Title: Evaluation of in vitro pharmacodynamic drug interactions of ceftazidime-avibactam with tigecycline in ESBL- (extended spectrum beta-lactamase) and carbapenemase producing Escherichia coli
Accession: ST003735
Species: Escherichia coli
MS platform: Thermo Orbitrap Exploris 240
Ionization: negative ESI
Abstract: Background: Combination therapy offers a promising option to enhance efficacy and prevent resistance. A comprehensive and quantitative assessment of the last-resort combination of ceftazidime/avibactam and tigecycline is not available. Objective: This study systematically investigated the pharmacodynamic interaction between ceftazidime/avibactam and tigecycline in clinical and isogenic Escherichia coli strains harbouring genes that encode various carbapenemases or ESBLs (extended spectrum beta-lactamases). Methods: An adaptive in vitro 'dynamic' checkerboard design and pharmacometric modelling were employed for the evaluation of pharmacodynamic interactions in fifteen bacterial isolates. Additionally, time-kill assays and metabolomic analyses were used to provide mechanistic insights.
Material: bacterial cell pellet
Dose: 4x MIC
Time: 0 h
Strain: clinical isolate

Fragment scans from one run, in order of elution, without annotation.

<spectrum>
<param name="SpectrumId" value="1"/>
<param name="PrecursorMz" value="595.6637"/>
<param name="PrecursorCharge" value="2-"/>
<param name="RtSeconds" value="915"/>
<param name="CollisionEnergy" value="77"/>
<mzs>131.5049 147.5691 158.9255 164.2416 272.9571 323.0266 360.6760 402.9999 431.9464 490.5793 687.8086</mzs>
<intensities>645 748 920 557 821 1000 584 724 724 755 647</intensities>
</spectrum>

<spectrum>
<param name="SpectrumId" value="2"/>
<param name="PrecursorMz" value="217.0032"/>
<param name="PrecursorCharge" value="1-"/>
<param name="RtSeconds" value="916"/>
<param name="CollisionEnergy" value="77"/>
<mzs>59.0139 62.0480 174.9928 217.0037</mzs>
<intensities>1000 49 255 52</intensities>
</spectrum>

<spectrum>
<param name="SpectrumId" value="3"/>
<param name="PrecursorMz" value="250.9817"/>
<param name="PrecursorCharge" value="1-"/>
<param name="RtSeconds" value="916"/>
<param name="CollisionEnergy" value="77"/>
<mzs>52.2002 63.4970 64.5413 65.2694 186.7447</mzs>
<intensities>819 861 816 861 1000</intensities>
</spectrum>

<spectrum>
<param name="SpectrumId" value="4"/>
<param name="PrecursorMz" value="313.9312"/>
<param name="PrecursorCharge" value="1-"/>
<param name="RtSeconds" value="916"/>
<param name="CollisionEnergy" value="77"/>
<mzs>61.9885 93.8724 119.9666 187.1039</mzs>
<intensities>1000 107 97 114</intensities>
</spectrum>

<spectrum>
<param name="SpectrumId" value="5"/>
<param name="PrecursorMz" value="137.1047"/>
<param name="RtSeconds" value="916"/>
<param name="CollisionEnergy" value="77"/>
<mzs>99.9262 104.9073 119.0178 137.1051</mzs>
<intensities>190 128 167 1000</intensities>
</spectrum>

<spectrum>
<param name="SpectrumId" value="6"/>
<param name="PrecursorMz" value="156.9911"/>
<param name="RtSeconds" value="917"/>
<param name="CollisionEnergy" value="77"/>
<mzs>59.0139 88.9770 124.0918</mzs>
<intensities>1000 65 70</intensities>
</spectrum>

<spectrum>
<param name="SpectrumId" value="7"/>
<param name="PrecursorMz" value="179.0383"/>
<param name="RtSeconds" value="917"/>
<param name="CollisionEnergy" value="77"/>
<mzs>54.9230 78.5825 94.7396 136.0999 143.5223</mzs>
<intensities>440 360 384 1000 424</intensities>
</spectrum>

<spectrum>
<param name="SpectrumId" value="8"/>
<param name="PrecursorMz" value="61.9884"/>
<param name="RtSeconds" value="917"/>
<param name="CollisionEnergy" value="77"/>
<mzs>45.9935 61.9885</mzs>
<intensities>71 1000</intensities>
</spectrum>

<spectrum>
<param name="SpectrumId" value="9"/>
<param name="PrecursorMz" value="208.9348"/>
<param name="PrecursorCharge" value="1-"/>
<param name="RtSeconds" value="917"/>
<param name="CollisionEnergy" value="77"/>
<mzs>73.1227 77.3245 127.2897 130.4214</mzs>
<intensities>968 1000 865 980</intensities>
</spectrum>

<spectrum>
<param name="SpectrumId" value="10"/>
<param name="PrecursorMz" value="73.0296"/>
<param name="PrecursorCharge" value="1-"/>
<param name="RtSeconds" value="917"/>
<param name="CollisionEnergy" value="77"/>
<mzs>67.9485 73.0297</mzs>
<intensities>49 1000</intensities>
</spectrum>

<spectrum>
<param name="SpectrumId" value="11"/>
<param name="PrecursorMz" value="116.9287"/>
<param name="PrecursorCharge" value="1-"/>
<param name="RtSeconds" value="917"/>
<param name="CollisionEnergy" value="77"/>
<mzs>51.9799 73.0298 99.9260 116.9288</mzs>
<intensities>20 110 354 1000</intensities>
</spectrum>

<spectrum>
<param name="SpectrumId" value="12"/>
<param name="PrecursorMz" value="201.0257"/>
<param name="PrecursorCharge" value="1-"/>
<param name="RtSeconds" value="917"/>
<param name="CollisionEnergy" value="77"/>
<mzs>59.0140 105.9833 133.1217 154.8445 157.0366</mzs>
<intensities>1000 54 64 55 68</intensities>
</spectrum>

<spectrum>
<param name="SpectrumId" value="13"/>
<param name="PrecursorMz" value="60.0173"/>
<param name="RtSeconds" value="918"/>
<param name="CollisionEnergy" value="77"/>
<mzs>60.0173</mzs>
<intensities>1000</intensities>
</spectrum>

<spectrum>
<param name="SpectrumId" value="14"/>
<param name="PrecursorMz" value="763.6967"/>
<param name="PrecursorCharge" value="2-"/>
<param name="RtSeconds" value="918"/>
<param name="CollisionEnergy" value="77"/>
<mzs>190.6720 210.4124 236.6103 349.5374 653.6743 713.6967 740.6173 997.7905 1453.1108</mzs>
<intensities>540 573 457 496 1000 541 535 525 482</intensities>
</spectrum>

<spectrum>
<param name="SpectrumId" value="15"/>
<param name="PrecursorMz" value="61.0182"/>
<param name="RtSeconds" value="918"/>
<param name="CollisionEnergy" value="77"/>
<mzs>60.9932 61.0182</mzs>
<intensities>5 1000</intensities>
</spectrum>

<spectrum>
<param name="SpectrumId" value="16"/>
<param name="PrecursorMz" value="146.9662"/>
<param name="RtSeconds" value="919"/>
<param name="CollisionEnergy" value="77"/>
<mzs>45.9936 61.9885</mzs>
<intensities>49 1000</intensities>
</spectrum>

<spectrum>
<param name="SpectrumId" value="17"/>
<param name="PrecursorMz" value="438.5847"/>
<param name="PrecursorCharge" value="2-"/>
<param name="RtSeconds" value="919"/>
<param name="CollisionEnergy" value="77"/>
<mzs>97.1981 120.4714 128.0364 158.9262 323.0309 402.9951 453.3978 493.4375</mzs>
<intensities>598 519 1000 844 645 660 512 579</intensities>
</spectrum>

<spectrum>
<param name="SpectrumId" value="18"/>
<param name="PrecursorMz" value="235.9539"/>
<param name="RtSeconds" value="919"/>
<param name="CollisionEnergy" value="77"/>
<mzs>59.0140 61.1373 74.9238 120.4950 177.2162</mzs>
<intensities>1000 514 529 796 520</intensities>
</spectrum>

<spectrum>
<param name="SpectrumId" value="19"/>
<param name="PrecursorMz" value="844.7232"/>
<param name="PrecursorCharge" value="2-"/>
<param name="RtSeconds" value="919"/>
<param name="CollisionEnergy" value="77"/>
<mzs>152.9958 171.0068 203.4286 307.4196 523.4992 704.6840 713.6877 734.6948 735.2006 785.7120 794.7147 795.2244 1316.4049</mzs>
<intensities>274 71 49 60 66 170 82 1000 138 204 576 156 106</intensities>
</spectrum>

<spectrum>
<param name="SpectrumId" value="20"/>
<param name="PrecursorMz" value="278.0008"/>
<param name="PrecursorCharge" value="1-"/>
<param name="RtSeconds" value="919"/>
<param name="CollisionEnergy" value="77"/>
<mzs>61.9886 70.9674 94.5726 107.3079 237.9479</mzs>
<intensities>1000 593 595 496 501</intensities>
</spectrum>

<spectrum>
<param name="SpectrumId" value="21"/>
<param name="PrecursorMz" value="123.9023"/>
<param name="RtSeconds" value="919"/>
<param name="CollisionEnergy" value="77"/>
<mzs>54.1626 83.0114 95.0297 123.9024</mzs>
<intensities>102 79 94 1000</intensities>
</spectrum>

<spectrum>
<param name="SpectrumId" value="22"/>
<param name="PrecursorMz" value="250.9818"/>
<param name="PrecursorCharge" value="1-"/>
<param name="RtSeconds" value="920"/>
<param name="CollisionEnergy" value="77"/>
<mzs>52.7072 151.7375 190.8015</mzs>
<intensities>801 854 1000</intensities>
</spectrum>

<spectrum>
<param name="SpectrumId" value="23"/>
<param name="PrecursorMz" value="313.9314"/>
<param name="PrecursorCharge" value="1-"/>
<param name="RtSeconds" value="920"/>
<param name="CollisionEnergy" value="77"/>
<mzs>53.9366 56.4835 58.5415 61.9885 103.9844 210.6200</mzs>
<intensities>137 134 144 1000 142 138</intensities>
</spectrum>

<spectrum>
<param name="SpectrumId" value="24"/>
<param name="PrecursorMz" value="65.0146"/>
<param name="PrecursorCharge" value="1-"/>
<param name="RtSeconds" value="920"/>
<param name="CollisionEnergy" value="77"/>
<mzs>64.0070 64.1103 65.0147</mzs>
<intensities>56 43 1000</intensities>
</spectrum>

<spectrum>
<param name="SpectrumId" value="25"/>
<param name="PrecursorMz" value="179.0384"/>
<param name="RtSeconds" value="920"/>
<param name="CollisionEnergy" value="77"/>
<mzs>57.9506 64.0389 136.0994</mzs>
<intensities>387 359 1000</intensities>
</spectrum>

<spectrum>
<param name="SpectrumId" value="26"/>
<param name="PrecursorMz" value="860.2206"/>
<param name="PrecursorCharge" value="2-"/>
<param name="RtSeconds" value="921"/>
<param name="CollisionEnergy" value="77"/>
<mzs>152.9960 171.0072 193.9081 232.3300 750.1978 810.2195 860.2330 892.9917</mzs>
<intensities>601 592 469 456 504 1000 514 500</intensities>
</spectrum>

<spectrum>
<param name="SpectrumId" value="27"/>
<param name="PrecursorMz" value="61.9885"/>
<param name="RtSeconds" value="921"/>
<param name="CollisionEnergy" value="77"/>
<mzs>45.9936 61.9885</mzs>
<intensities>71 1000</intensities>
</spectrum>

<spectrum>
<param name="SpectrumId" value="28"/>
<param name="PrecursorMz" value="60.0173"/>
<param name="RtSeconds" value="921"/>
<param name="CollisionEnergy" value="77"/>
<mzs>60.0174</mzs>
<intensities>1000</intensities>
</spectrum>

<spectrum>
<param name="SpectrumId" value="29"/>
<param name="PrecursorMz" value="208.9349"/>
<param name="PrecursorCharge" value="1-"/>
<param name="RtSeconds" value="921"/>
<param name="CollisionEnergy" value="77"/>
<mzs>50.9629 104.9893</mzs>
<intensities>827 1000</intensities>
</spectrum>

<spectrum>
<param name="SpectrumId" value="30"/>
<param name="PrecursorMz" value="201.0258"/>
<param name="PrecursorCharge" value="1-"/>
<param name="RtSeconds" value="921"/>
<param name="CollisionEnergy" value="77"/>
<mzs>47.0905 49.7908 51.8574 59.0140 59.2695 132.2771</mzs>
<intensities>41 47 48 1000 45 45</intensities>
</spectrum>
